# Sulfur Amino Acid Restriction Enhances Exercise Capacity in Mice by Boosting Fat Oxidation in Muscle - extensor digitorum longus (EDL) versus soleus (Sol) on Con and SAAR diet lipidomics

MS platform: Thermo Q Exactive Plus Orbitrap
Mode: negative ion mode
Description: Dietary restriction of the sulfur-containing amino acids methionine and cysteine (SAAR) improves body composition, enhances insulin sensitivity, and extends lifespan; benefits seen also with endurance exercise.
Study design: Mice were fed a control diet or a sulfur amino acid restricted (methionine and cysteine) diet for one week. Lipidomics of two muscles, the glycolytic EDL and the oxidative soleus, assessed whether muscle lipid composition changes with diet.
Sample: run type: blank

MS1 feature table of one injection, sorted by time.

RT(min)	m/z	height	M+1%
13.47	710.367	3.3e4	-
13.47	313.079	3.1e4	-
13.47	224.028	2.5e4	-
13.47	781.589	2.3e4	-
13.47	585.502	2.0e4	-
13.47	201.077	1.9e4	-
13.47	237.871	1.8e4	-
13.47	283.155	1.8e4	-
13.50	283.414	3.0e4	-
13.52	724.621	2.8e4	-
13.52	218.877	2.7e4	-
13.52	235.098	2.1e4	-
13.52	242.961	1.8e4	-
13.52	412.161	1.7e4	-
13.52	659.550	1.7e4	-
13.52	343.140	1.7e4	-
13.52	295.264	1.7e4	-
13.52	681.981	1.6e4	-
13.54	684.604	3.6e4	-
13.54	807.612	3.0e4	-
13.54	668.657	2.9e4	-
13.54	383.168	2.2e4	-
13.54	202.903	2.2e4	-
13.54	207.103	2.2e4	-
13.54	803.654	2.1e4	-
13.54	595.542	2.1e4	-
13.54	663.969	1.8e4	-
13.57	769.646	4.1e4	71
13.57	737.677	4.0e4	-
13.57	593.551	3.9e4	-
13.57	305.180	3.2e4	-
13.57	682.335	2.9e4	-
13.57	677.610	2.4e4	-
13.57	566.128	1.9e4	-
13.57	755.531	1.9e4	-
13.57	822.607	1.8e4	-
13.57	313.130	1.8e4	-
13.59	760.285	2.3e4	-
13.59	341.270	1.6e4	-
13.62	789.277	3.1e4	-
